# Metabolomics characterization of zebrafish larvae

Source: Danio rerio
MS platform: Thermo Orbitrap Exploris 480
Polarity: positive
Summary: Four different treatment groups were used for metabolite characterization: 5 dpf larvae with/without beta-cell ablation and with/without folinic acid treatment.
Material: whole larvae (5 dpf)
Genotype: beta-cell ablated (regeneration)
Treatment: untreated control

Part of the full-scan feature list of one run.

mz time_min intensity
173.021 7.27 6.3e5
383.122 7.27 4.3e5
414.127 7.27 3.9e5
625.116 7.27 3.8e5
121.081 7.27 3.6e5
98.984 7.27 3.6e5
176.031 7.27 3.5e5
453.235 7.27 3.5e5
116.076 7.27 3.5e5
213.111 7.27 3.4e5
336.135 7.27 3.2e5
227.103 7.27 2.7e5
393.137 7.27 2.4e5
627.135 7.27 2.4e5
499.281 7.27 2.3e5
630.071 7.27 2.3e5
394.141 7.27 2.3e5
184.027 7.27 2.2e5
245.113 7.27 2.1e5
532.262 7.27 2.0e5
398.142 7.27 1.7e5
415.058 7.27 1.5e5
272.160 7.27 1.4e5
423.602 7.27 1.4e5
290.124 7.27 1.4e5
213.160 7.27 1.3e5
302.171 7.27 1.1e5
168.065 7.27 1.1e5
391.181 7.27 1.1e5
144.066 7.27 9.5e4
261.091 7.28 7.6e5
324.059 7.28 6.2e5
615.155 7.28 5.4e5
379.181 7.28 4.6e5
227.167 7.28 4.1e5
276.144 7.28 3.9e5
265.085 7.28 3.6e5
375.187 7.28 3.4e5
174.015 7.28 2.9e5
174.149 7.28 2.4e5
284.080 7.28 2.1e5
291.138 7.28 2.1e5
176.114 7.28 2.0e5
432.084 7.28 1.9e5
204.098 7.28 1.9e5
146.027 7.28 1.9e5
335.064 7.28 1.8e5
414.235 7.28 1.8e5
262.086 7.28 1.8e5
297.108 7.28 1.6e5
134.118 7.28 1.5e5
84.044 7.28 1.4e5
378.178 7.28 1.3e5
347.024 7.28 1.2e5
427.060 7.28 1.2e5
452.232 7.28 1.2e5
260.087 7.28 1.1e5
191.103 7.28 1.0e5
191.042 7.28 9.7e4
325.043 7.28 8.4e4
471.149 7.28 8.1e4
176.092 7.29 3.4e5
130.086 7.29 2.3e5
303.159 7.29 1.7e5
361.171 7.29 1.1e5
213.054 7.29 9.9e4
330.073 7.30 2.7e5
359.072 7.30 2.1e5
342.094 7.30 2.1e5
327.106 7.30 2.0e5
174.124 7.30 2.0e5
568.138 7.30 7.8e4
246.145 7.31 6.3e5
299.100 7.31 5.7e5
363.076 7.31 3.9e5
318.105 7.31 2.8e5
689.299 7.31 2.6e5
212.114 7.31 2.5e5
248.113 7.31 2.0e5
641.225 7.31 2.0e5
269.161 7.31 1.8e5
79.024 7.31 1.5e5
349.055 7.31 1.4e5
179.048 7.31 1.2e5
628.200 7.31 1.1e5
80.279 7.31 1.1e5
146.051 7.31 9.1e4
74.060 7.31 8.8e4
164.074 7.31 8.0e4
531.149 7.32 7.8e5
186.059 7.32 6.3e5
675.283 7.32 5.9e5
326.208 7.32 5.7e5
243.080 7.32 4.0e5
168.036 7.32 2.3e5
322.107 7.32 2.2e5
547.103 7.32 2.1e5
530.146 7.32 1.8e5
730.163 7.32 1.8e5
303.092 7.32 1.5e5
